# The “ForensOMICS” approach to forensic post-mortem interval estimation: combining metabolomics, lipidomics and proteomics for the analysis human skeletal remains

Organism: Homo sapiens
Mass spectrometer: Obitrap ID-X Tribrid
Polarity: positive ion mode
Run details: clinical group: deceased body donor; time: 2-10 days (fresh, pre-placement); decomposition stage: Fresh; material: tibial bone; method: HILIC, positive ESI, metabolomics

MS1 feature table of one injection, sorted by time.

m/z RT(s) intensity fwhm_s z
356.218 156 2.5e5 3 -
182.081 156 2.4e5 3 -
329.217 156 2.3e5 3 -
116.070 156 2.3e5 3 -
450.321 156 2.3e5 2 -
385.208 156 2.2e5 2 -
429.270 156 2.0e5 2 -
244.165 156 1.9e5 2 -
214.143 156 1.9e5 3 -
275.200 156 1.9e5 3 -
353.232 156 1.9e5 3 -
369.213 156 1.8e5 3 -
364.269 156 1.7e5 2 -
514.009 156 1.6e5 3 -
353.181 156 1.6e5 2 -
393.225 156 1.5e5 5 -
340.186 156 1.5e5 2 -
349.200 156 1.5e5 2 -
342.165 156 1.5e5 3 -
299.199 156 1.5e5 3 -
452.250 156 1.4e5 3 -
397.208 156 1.4e5 3 -
386.239 156 1.4e5 5 -
354.202 156 1.3e5 2 -
359.192 156 1.3e5 2 -
449.275 156 1.3e5 5 -
296.160 156 1.2e5 4 -
333.154 156 1.2e5 5 -
355.234 156 1.1e5 2 -
341.218 156 1.1e5 3 -
297.154 156 1.1e5 5 -
230.138 156 1.1e5 3 -
367.197 156 1.0e5 4 -
399.260 156 9.9e4 3 -
314.206 156 9.0e4 5 -
564.070 156 8.2e4 4 -
314.170 156 7.8e4 4 -
251.185 156 7.7e4 8 -
350.170 156 7.5e4 2 -
184.096 156 6.9e4 6 -
121.966 156 6.5e4 24 -
227.102 157 4.1e5 3 -
173.461 157 3.9e5 6 -
272.258 157 3.6e5 3 -
583.147 157 3.3e5 5 -
244.154 157 3.2e5 3 -
326.231 157 2.9e5 3 -
315.202 157 2.8e5 3 -
128.070 157 2.6e5 3 -
146.980 157 2.6e5 6 -
357.347 157 2.4e5 3 -
401.239 157 2.3e5 6 -
404.264 157 2.3e5 3 -
230.149 157 2.2e5 3 -
271.237 157 2.1e5 2 -
241.118 157 2.1e5 5 -
244.129 157 2.0e5 3 -
270.180 157 1.9e5 3 -
342.202 157 1.9e5 3 -
215.138 157 1.9e5 6 -
355.197 157 1.8e5 3 -
229.154 157 1.8e5 6 -
187.144 157 1.8e5 2 -
525.287 157 1.8e5 6 -
282.144 157 1.7e5 4 -
364.186 157 1.7e5 6 -
358.233 157 1.7e5 3 -
397.244 157 1.6e5 4 -
341.181 157 1.6e5 5 -
453.209 157 1.6e5 3 -
156.101 157 1.5e5 5 -
371.192 157 1.4e5 5 -
441.270 157 1.4e5 4 -
399.223 157 1.4e5 4 -
271.128 157 1.3e5 6 -
518.316 157 1.3e5 7 -
229.118 157 1.3e5 6 -
253.154 157 1.3e5 2 -
339.202 157 1.2e5 7 -
211.107 157 1.2e5 5 -
173.092 157 1.2e5 2 -
200.128 157 1.2e5 6 -
449.238 157 1.1e5 2 -
167.081 157 1.1e5 6 -
212.139 157 1.1e5 3 -
201.123 157 1.0e5 2 -
350.268 157 1.0e5 2 -
385.221 157 1.0e5 3 -
338.206 157 1.0e5 3 -
112.075 157 1.0e5 10 -
120.080 157 1.0e5 2 -
324.154 157 9.3e4 3 -
199.143 157 8.8e4 7 -
209.128 157 8.7e4 3 -
524.451 157 8.4e4 5 -
395.192 157 8.0e4 5 -
410.266 157 7.8e4 2 -
410.166 157 3.2e5 4 -
243.133 157 3.1e5 6 -
173.128 157 1.7e5 3 -
172.096 157 1.6e5 5 -
177.102 157 1.4e5 3 -
152.070 157 1.4e5 6 -
100.075 157 1.3e5 3 -
254.113 157 1.3e5 7 -
142.086 157 1.1e5 7 -
366.164 157 1.0e5 5 -
141.065 158 1.7e5 3 -
259.128 158 1.7e5 3 -
409.219 158 1.6e5 5 -
139.086 158 1.5e5 12 -
155.081 158 1.2e5 4 -
260.123 158 1.1e5 2 -
266.111 158 9.3e4 2 -
370.295 158 8.9e4 20 -
298.175 159 2.2e5 6 -
256.128 159 1.9e5 5 -
553.118 159 1.6e5 3 -
111.055 159 1.1e5 3 -
400.255 159 1.1e5 7 -
107.070 159 9.4e4 3 -
267.094 159 7.2e4 3 -
281.110 159 7.0e4 2 -
115.086 159 2.1e5 4 -
308.121 159 1.5e5 4 -
157.097 159 1.4e5 3 -
256.190 159 1.1e5 3 -
569.313 159 9.0e4 3 -
555.115 159 7.2e4 3 -
290.268 160 3.2e5 3 -
379.249 160 2.9e5 3 2
294.105 160 2.6e5 3 -
370.736 160 2.1e5 4 -
129.102 160 1.7e5 5 -
301.186 160 1.7e5 3 -
166.086 160 1.7e5 6 -
296.103 160 1.5e5 3 -
171.112 160 1.4e5 6 -
233.078 160 1.1e5 2 -
337.184 160 1.0e5 4 -
323.169 160 8.5e4 8 -
339.166 160 7.7e4 2 -
828.514 160 3.5e5 3 1
392.749 160 2.9e5 3 2
316.186 160 2.7e5 4 -
872.540 160 2.4e5 5 1
132.102 160 2.4e5 5 -
274.273 160 2.2e5 4 -
186.076 160 2.2e5 4 -
916.566 160 1.9e5 5 -
175.107 160 1.2e5 3 -
301.284 160 1.1e5 3 -
324.216 160 1.1e5 6 -
230.247 160 9.5e4 3 -
215.102 160 9.3e4 6 -
201.196 160 8.2e4 3 -
351.164 160 7.9e4 5 -
236.164 160 7.7e4 2 -
294.143 160 7.0e4 8 -
265.115 161 1.8e5 4 -
287.207 161 1.5e5 4 -
414.762 161 1.5e5 4 -
280.226 161 1.4e5 3 -
191.081 161 1.3e5 3 -
424.219 161 1.2e5 4 -
226.118 161 9.2e4 5 -
651.120 161 9.0e4 9 3
498.291 161 8.6e4 6 -
311.168 161 7.3e4 3 -
230.138 161 7.0e4 4 -
300.216 161 6.8e4 3 -
124.075 161 6.1e4 4 -
242.149 162 3.3e5 5 -
636.444 162 8.6e4 27 -
694.420 162 7.0e4 6 -
560.327 162 6.4e4 2 -
252.131 163 2.6e5 7 -
159.076 163 1.4e5 4 -
315.166 163 1.1e5 4 -
257.222 163 9.6e4 3 -
189.052 163 9.2e4 3 -
208.063 163 7.4e4 3 -
314.268 163 3.8e5 5 -
256.165 163 3.1e5 4 -
241.154 163 2.7e5 4 -
352.148 163 2.6e5 5 -
305.222 163 2.4e5 3 -
624.454 163 2.1e5 8 -
278.147 163 1.9e5 4 -
144.065 163 1.7e5 4 -
211.069 163 1.7e5 2 -
960.592 163 1.6e5 5 1
182.190 163 1.6e5 3 -
110.060 163 1.4e5 5 -
143.081 163 1.4e5 7 -
549.061 163 1.4e5 7 -
636.779 163 1.3e5 2 -
314.218 163 1.2e5 2 -
253.116 163 1.1e5 9 -
189.086 163 1.1e5 2 -
534.387 163 1.0e5 20 -
568.734 163 1.0e5 13 -
174.112 163 1.0e5 3 -
562.342 163 9.6e4 9 -
612.425 163 9.2e4 4 -
614.482 163 9.2e4 10 -
412.255 163 8.8e4 3 -
394.352 163 8.7e4 20 -
472.275 163 8.0e4 3 -
604.353 163 8.0e4 4 -
877.662 163 8.0e4 10 -
138.066 163 7.6e4 2 -
880.613 163 7.5e4 10 -
362.137 163 7.3e4 2 -
198.112 163 7.2e4 4 -
650.394 163 7.2e4 5 -
277.190 163 6.8e4 7 -
172.060 163 6.3e4 2 -
198.127 164 1.1e5 3 -
144.174 164 5.9e4 6 -
239.138 164 1.9e5 5 -
153.138 164 6.0e4 3 -
123.055 165 4.1e5 4 -
756.031 165 2.9e5 13 -
255.133 165 2.4e5 9 -
816.638 165 2.3e5 14 1
684.560 165 2.3e5 5 -
832.633 165 1.9e5 6 -
349.248 165 1.9e5 3 -
155.154 165 1.7e5 4 -
375.224 165 1.6e5 4 -
286.175 165 1.5e5 5 -
140.070 165 1.5e5 6 -
388.219 165 1.4e5 4 -
843.581 165 1.3e5 11 -
570.456 165 1.3e5 9 -
744.582 165 1.3e5 9 -
800.559 165 1.2e5 3 -
700.555 165 1.1e5 12 -
203.102 165 1.0e5 3 -
170.969 165 1.0e5 3 -
469.360 165 1.0e5 16 -
483.878 165 9.8e4 10 -
804.487 165 9.6e4 6 -
888.111 165 9.5e4 2 -
923.636 165 9.4e4 9 -
612.503 165 9.4e4 12 -
908.061 165 8.7e4 7 -
606.368 165 8.6e4 4 -
568.477 165 8.2e4 7 -
793.062 165 7.6e4 8 -
663.452 165 6.8e4 9 -
246.242 165 6.6e4 2 -
546.291 165 6.5e4 4 -
537.534 165 6.0e4 9 -
167.117 166 1.1e5 12 -
601.940 166 3.7e5 9 -
814.073 166 3.5e5 8 1
860.665 166 2.7e5 10 1
548.727 166 2.6e5 4 -
948.717 166 2.3e5 12 -
298.139 166 2.2e5 8 -
788.607 166 1.6e5 5 -
622.103 166 1.4e5 7 3
778.546 166 1.4e5 3 -
858.601 166 1.2e5 4 -
638.971 166 1.2e5 7 -
865.595 166 1.2e5 6 2
442.229 166 1.1e5 7 -
398.239 166 1.1e5 3 -
682.997 166 1.0e5 10 -
508.456 166 1.0e5 6 -
200.103 166 9.9e4 2 -
224.102 166 9.4e4 3 -
524.451 166 9.1e4 4 -
381.213 166 9.1e4 10 -
514.389 166 8.4e4 6 -
315.202 166 7.9e4 5 -
332.331 166 7.4e4 6 -
316.150 166 7.4e4 4 -
468.389 166 7.3e4 21 -
231.133 166 7.3e4 8 -
921.689 166 7.2e4 4 -
506.392 166 6.8e4 16 -
108.080 166 6.3e4 3 -
185.128 167 4.1e5 3 -
166.086 167 4.1e5 4 -
734.018 167 3.8e5 6 2
120.080 167 3.4e5 3 -
770.548 167 3.1e5 9 -
227.138 167 3.0e5 6 -
173.092 167 2.8e5 4 -
904.691 167 2.7e5 10 -
427.389 167 2.6e5 3 1
992.744 167 2.6e5 3 1
482.405 167 2.1e5 7 -
772.613 167 2.0e5 7 1
880.111 167 2.0e5 3 -
116.070 167 2.0e5 8 -
876.660 167 1.9e5 6 -
216.134 167 1.8e5 5 -
290.207 167 1.8e5 5 -
404.291 167 1.7e5 2 -
607.094 167 1.7e5 3 -
728.587 167 1.7e5 23 1
209.092 167 1.7e5 4 -
279.131 167 1.7e5 7 -
640.534 167 1.6e5 5 -
303.202 167 1.6e5 4 -
822.070 167 1.6e5 6 2
196.108 167 1.6e5 3 -
842.526 167 1.5e5 2 -
680.478 167 1.5e5 12 -
596.508 167 1.4e5 10 -
656.530 167 1.3e5 4 -
167.106 167 1.3e5 6 -
964.712 167 1.3e5 9 1
331.160 167 1.3e5 3 -
309.155 167 1.3e5 9 -
924.138 167 1.3e5 5 -
216.195 167 1.3e5 3 -
252.159 167 1.2e5 3 -
553.724 167 1.2e5 6 -
552.482 167 1.2e5 5 -
721.505 167 1.2e5 6 1
705.011 167 1.2e5 11 -
526.430 167 1.2e5 22 -
270.108 167 1.2e5 3 -
568.399 167 1.2e5 13 -
491.875 167 1.1e5 9 -
886.049 167 1.1e5 3 -
272.123 167 1.1e5 9 -
320.160 167 1.1e5 4 -
626.395 167 1.1e5 7 -
771.050 167 1.1e5 12 -
298.185 167 1.0e5 3 -
272.100 167 1.0e5 2 -
496.420 167 9.3e4 6 -
149.096 167 9.2e4 3 -
524.373 167 9.2e4 12 3
512.415 167 8.8e4 9 -
230.113 167 8.5e4 3 -
233.092 167 8.5e4 2 -
342.212 167 8.4e4 9 -
313.150 167 8.1e4 2 -
213.087 167 8.0e4 3 -
266.138 167 8.0e4 3 -
280.165 167 7.8e4 4 -
646.968 167 7.7e4 7 -
540.446 167 7.5e4 8 -
183.076 167 7.4e4 3 -
103.955 167 7.2e4 13 -
554.392 167 6.9e4 10 -
607.763 167 6.8e4 6 -
385.244 167 6.5e4 6 -
452.394 167 6.5e4 23 -
833.637 167 6.0e4 7 -
157.060 167 6.0e4 2 -
244.165 167 8.8e4 5 -
383.192 167 7.9e4 8 -
427.254 168 1.2e5 3 -
416.214 168 1.1e5 4 -
198.123 168 1.1e5 3 -
449.624 168 1.0e5 3 3
379.159 168 9.9e4 2 -
242.113 168 9.1e4 10 -
402.234 168 7.8e4 6 -
259.107 168 6.5e4 2 -
166.122 168 6.5e4 5 -
357.176 168 2.2e5 3 -
458.624 168 2.0e5 2 -
197.092 168 2.0e5 5 -
413.239 168 1.6e5 5 -
298.154 168 1.6e5 3 -
310.175 168 1.1e5 3 -
302.170 168 1.0e5 3 -
174.148 168 9.2e4 3 -
194.153 168 8.1e4 4 -
339.166 168 7.9e4 5 -
398.203 168 7.0e4 5 -
411.174 168 6.8e4 5 -
314.170 168 6.1e4 6 -
226.011 169 1.2e5 5 -
169.097 169 1.1e5 5 -
441.234 169 1.0e5 8 -
159.112 169 7.2e4 2 -
424.363 170 5.9e4 20 -
242.149 170 3.0e5 4 -
164.093 170 1.4e5 4 -
486.291 170 1.3e5 6 -
412.218 170 8.9e4 5 -
211.191 170 7.0e4 2 -
502.984 170 6.0e4 4 -
284.160 171 4.1e5 6 -
278.174 171 3.8e5 6 1
410.171 171 3.3e5 5 -
210.123 171 3.0e5 5 -
507.244 171 2.3e5 4 -
254.149 171 1.6e5 4 -
528.405 171 1.6e5 13 -
